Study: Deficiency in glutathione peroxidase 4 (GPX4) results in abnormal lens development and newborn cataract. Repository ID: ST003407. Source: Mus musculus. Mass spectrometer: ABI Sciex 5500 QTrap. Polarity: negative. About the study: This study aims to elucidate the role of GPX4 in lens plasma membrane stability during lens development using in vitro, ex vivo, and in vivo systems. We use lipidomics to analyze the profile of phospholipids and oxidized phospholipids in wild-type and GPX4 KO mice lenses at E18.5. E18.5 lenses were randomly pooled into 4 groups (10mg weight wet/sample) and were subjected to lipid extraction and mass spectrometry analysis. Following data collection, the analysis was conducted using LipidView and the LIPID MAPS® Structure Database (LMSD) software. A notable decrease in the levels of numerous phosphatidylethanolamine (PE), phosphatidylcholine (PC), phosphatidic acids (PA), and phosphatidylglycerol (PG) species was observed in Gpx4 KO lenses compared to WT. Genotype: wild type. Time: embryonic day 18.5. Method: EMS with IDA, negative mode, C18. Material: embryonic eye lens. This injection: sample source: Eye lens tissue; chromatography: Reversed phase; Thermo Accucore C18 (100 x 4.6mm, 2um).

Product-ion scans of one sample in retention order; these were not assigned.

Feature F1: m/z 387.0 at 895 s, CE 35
- intense (over 50%): 238.3 280.5
- moderate (15 to 50%): 196.3 298.3 340.6 346.5 366.5
- faint (up to 15%): 154.5 216.4 222.3 242.3 260.5 266.3 281.9 300.5 306.5 318.6 326.4

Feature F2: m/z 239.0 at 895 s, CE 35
- intense (over 50%): 154.3 194.5 198.3
- moderate (15 to 50%): 142.6 178.4 190.3 196.3 218.2 239.4
- faint (up to 15%): 102.5 110.4 112.3 114.3 134.1 153.4 155.0 170.4 197.1 210.3 220.9

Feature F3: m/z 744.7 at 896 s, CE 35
- intense (over 50%): 280.6 282.5 744.4
- moderate (15 to 50%): 254.8 366.4 452.3 480.5 540.8 724.7
- faint (up to 15%): 254.2 298.3 318.5 384.4 441.2 454.8 479.8 506.1 538.6 580.5 600.7 604.6 704.7

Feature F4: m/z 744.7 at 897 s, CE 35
- intense (over 50%): 280.6 744.4
- moderate (15 to 50%): 254.6 281.6 298.2 360.6 474.5 479.7 522.2 540.5 548.5 664.8 684.6
- faint (up to 15%): 282.5 332.7 404.3 454.4 478.5 480.2 560.5 564.5 644.7

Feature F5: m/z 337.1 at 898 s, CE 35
- intense (over 50%): 316.4
- moderate (15 to 50%): 186.5 192.2 204.3 212.3 232.3 252.3 256.4 276.2 296.4
- faint (up to 15%): 116.4 146.5 206.2 210.1 212.9 218.2 228.5 237.5 248.2 250.8 308.3 337.3

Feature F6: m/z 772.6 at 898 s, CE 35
- intense (over 50%): 280.5 308.6 772.5
- moderate (15 to 50%): 282.6 396.4 507.7 588.6
- faint (up to 15%): 309.4 368.3 380.6 402.6 417.1 473.3 487.2 488.4 548.3 576.4 608.5 648.6 672.6 712.8 732.7

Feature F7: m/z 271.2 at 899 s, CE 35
- intense (over 50%): 186.3 250.3
- moderate (15 to 50%): 146.4 166.5 182.4 204.8 206.5 208.5 210.3 230.3 242.3
- faint (up to 15%): 122.5 155.1 162.2 174.1 178.5 180.9 190.2 212.7 224.5 226.4 230.9

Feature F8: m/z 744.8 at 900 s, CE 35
- intense (over 50%): 254.6 280.6 744.6
- moderate (15 to 50%): 314.2 356.3 454.1 472.5 474.4 480.6 520.5 584.4 624.7 644.7 684.8
- faint (up to 15%): 407.2 412.5 422.6 436.4 478.4 496.5 560.6 664.7

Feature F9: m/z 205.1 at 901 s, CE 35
- intense (over 50%): 120.3 164.3 184.5
- moderate (15 to 50%): 116.1 134.6 136.3 144.3 156.3 160.4 162.5 165.2
- faint (up to 15%): 140.3 154.3 155.4 158.5 176.3

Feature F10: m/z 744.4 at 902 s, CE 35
- intense (over 50%): 254.5 280.8 744.4
- moderate (15 to 50%): 282.3 354.5 479.8 505.6 723.8
- faint (up to 15%): 280.3 302.0 308.9 349.7 371.2 382.6 412.4 440.5 450.3 454.8 461.8 471.4 596.3 703.7

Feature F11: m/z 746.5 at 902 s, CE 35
- intense (over 50%): 254.7 746.5
- moderate (15 to 50%): 282.8 432.2 438.4 482.4 502.5 562.5 666.7 726.7
- faint (up to 15%): 281.3 302.4 344.6 362.3 374.6 402.4 426.5 440.3 460.6 472.4 507.9 582.6

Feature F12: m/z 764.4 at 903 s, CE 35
- intense (over 50%): 465.7 704.2
- moderate (15 to 50%): 254.5 376.5 563.1 624.5 718.3
- faint (up to 15%): 302.7 342.5 415.4 429.3 447.7 460.2 464.8 512.5 537.4 539.9 556.6 561.1 565.2 664.8 764.4
